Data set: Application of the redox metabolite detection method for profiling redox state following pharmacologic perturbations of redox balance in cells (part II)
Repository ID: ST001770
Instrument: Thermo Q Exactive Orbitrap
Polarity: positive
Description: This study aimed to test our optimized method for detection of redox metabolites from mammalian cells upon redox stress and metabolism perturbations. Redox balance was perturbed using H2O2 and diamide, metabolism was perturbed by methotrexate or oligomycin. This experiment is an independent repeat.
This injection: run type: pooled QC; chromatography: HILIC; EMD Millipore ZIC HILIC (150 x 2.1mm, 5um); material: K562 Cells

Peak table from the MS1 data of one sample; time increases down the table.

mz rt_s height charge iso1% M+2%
669.204 207 8.1e4 - - -
344.228 207 6.1e4 - - -
375.098 210 6.6e5 1 23 -
245.149 210 1.7e5 - - -
286.103 210 1.3e5 - - -
158.118 210 1.2e5 - - -
461.254 210 1.1e5 - - -
74.060 210 7.3e4 - - -
355.112 212 6.7e5 - - -
399.127 212 1.5e5 - - -
279.134 212 1.5e5 - - -
426.206 212 1.4e5 - - -
468.299 212 9.8e4 - - -
137.046 214 1.0e6 - - -
170.089 214 4.9e5 - - -
146.027 214 1.9e5 - - -
142.086 214 1.6e5 - - -
136.022 214 1.4e5 - - -
770.604 214 1.2e5 - - -
526.432 214 9.2e4 - - -
218.139 214 8.8e4 - - -
233.150 214 8.5e4 - - -
81.394 214 6.5e4 - - -
153.074 216 7.4e5 - - -
532.015 216 7.3e5 - - -
134.060 216 7.2e5 - - -
900.858 216 5.4e5 1 39 46
121.040 216 4.9e5 - - -
171.078 216 4.5e5 - - -
599.057 216 4.0e5 1 29 -
229.154 216 3.8e5 - - -
139.050 216 3.6e5 - - -
124.076 216 3.2e5 - - -
125.090 216 3.1e5 - - -
689.214 216 2.7e5 - - -
910.848 216 2.2e5 - - -
803.042 216 2.2e5 - - -
199.071 216 1.5e5 - - -
491.947 216 1.5e5 - - -
479.004 216 1.2e5 - - -
389.239 216 8.8e4 - - -
118.123 218 8.9e5 - - -
283.103 218 5.7e5 - - -
113.071 218 5.3e5 - - -
662.021 218 5.0e5 1 29 -
881.876 218 4.5e5 1 52 -
158.154 218 3.1e5 - - -
122.096 218 2.0e5 - - -
154.044 218 1.8e5 - - -
240.102 218 1.4e5 - - -
450.971 218 1.4e5 - - -
344.181 218 1.3e5 - - -
170.021 218 1.3e5 - - -
551.986 218 1.2e5 - - -
468.035 218 1.2e5 - - -
482.405 218 1.0e5 - - -
97.102 218 9.1e4 - - -
172.170 218 9.0e4 - - -
730.536 218 8.7e4 - - -
118.501 218 8.5e4 - - -
151.061 220 7.8e5 - - -
138.103 220 3.9e5 - - -
473.974 220 3.8e5 - - -
428.951 220 3.2e5 - - -
171.138 220 2.5e5 - - -
310.130 220 2.5e5 - - -
901.952 220 1.8e5 - - -
123.092 220 1.8e5 - - -
83.060 220 1.7e5 - - -
179.107 220 1.6e5 - - -
462.145 220 1.3e5 - - -
97.653 220 1.2e5 - - -
177.113 220 1.1e5 - - -
97.651 220 9.0e4 - - -
708.512 220 8.9e4 - - -
76.356 220 5.2e4 - - -
150.112 222 8.0e5 - - -
312.130 222 3.1e5 - - -
533.017 222 1.7e5 - - -
112.076 222 1.7e5 - - -
357.088 222 1.3e5 - - -
91.054 222 1.3e5 - - -
702.541 222 1.2e5 - - -
227.175 222 1.2e5 - - -
125.071 222 1.2e5 - - -
422.977 222 1.1e5 - - -
330.191 222 9.4e4 - - -
152.128 222 9.0e4 - - -
311.122 222 8.9e4 - - -
473.982 224 4.3e5 - - -
143.081 224 3.9e5 - - -
478.000 224 3.8e5 - - -
412.936 224 2.2e5 - - -
523.956 224 1.8e5 - - -
488.358 224 1.4e5 - - -
429.954 224 1.1e5 - - -
894.849 224 1.1e5 - - -
144.138 224 9.5e4 - - -
97.100 224 8.4e4 - - -
449.969 227 8.6e5 1 20 -
502.040 227 4.2e5 1 33 -
199.027 227 2.5e5 - - -
421.335 227 1.9e5 - - -
140.107 227 1.5e5 - - -
145.170 227 7.7e4 - - -
131.118 227 5.4e4 - - -
141.139 229 2.6e5 - - -
131.034 229 1.8e5 - - -
620.436 229 1.2e5 - - -
74.060 229 8.6e4 - - -
445.927 231 2.7e5 - - -
111.493 231 2.3e5 - - -
532.385 231 1.9e5 - - -
630.048 231 1.3e5 - - -
664.461 231 1.1e5 - - -
197.128 233 3.7e5 - - -
449.982 233 2.9e5 - - -
240.142 233 1.6e5 - - -
610.183 233 1.2e5 - - -
785.587 233 1.1e5 - - -
758.220 233 1.0e5 - - -
477.152 233 8.3e4 - - -
335.089 235 5.9e5 - - -
213.098 235 4.6e5 - - -
190.107 235 4.4e5 - - -
421.960 235 1.5e5 - - -
268.104 235 1.4e5 - - -
91.054 235 1.3e5 - - -
475.953 235 1.1e5 - - -
178.986 235 1.1e5 - - -
252.123 235 1.0e5 - - -
83.775 235 8.9e4 - - -
208.169 235 8.2e4 - - -
157.170 237 3.0e5 - - -
841.948 237 2.9e5 - - -
227.102 237 2.0e5 - - -
90.548 237 1.6e5 - - -
219.174 237 1.4e5 - - -
89.060 237 9.3e4 - - -
335.085 239 5.4e5 - - -
440.268 239 2.2e5 - - -
435.939 239 1.1e5 - - -
251.077 241 7.3e5 - - -
257.113 241 1.8e5 - - -
199.169 241 1.5e5 - - -
488.358 241 1.4e5 - - -
718.538 241 1.0e5 - - -
260.149 244 1.9e5 - - -
172.060 244 1.5e5 - - -
395.970 244 1.4e5 - - -
180.087 244 1.2e5 - - -
72.081 244 1.0e5 - - -
137.046 246 5.7e5 - - -
112.050 246 2.8e5 - - -
258.108 246 2.1e5 - - -
532.385 246 1.3e5 - - -
251.185 246 8.9e4 - - -
158.118 248 2.2e5 - - -
512.141 248 2.1e5 - - -
167.081 250 3.4e5 - - -
163.133 252 2.4e5 - - -
154.044 252 1.3e5 - - -
413.960 254 5.8e5 - - -
155.081 256 2.9e5 - - -
180.066 256 2.2e5 - - -
418.999 256 1.9e5 - - -
186.076 258 2.5e5 - - -
215.103 258 2.5e5 - - -
137.065 258 2.0e5 - - -
308.115 258 7.9e4 - - -
290.123 260 7.3e5 - - -
413.777 260 7.1e5 - - -
414.100 260 4.5e5 - - -
491.982 260 3.6e5 - - -
122.096 263 2.1e5 - - -
90.546 263 1.4e5 - - -
90.108 263 1.4e5 - - -
91.771 263 9.4e4 - - -
380.963 267 7.1e5 - - -
413.911 269 4.2e5 - - -
166.072 269 3.0e5 - - -
414.228 271 8.7e5 - - -
414.979 271 8.5e5 - - -
413.952 271 7.7e5 - - -
104.071 271 2.5e5 - - -
332.331 271 2.1e5 - - -
241.154 273 9.0e5 - - -
115.063 273 3.7e5 - - -
420.317 275 2.1e5 - - -
103.751 275 1.6e5 - - -
413.779 277 9.4e5 - - -
413.960 277 8.5e5 - - -
220.128 277 6.9e5 - - -
118.088 277 2.6e5 - - -
103.500 280 9.3e5 - - -
221.115 280 8.9e5 - - -
414.225 280 8.6e5 - - -
89.997 280 5.5e5 - - -
415.972 280 5.4e5 - - -
90.055 280 5.0e5 - - -
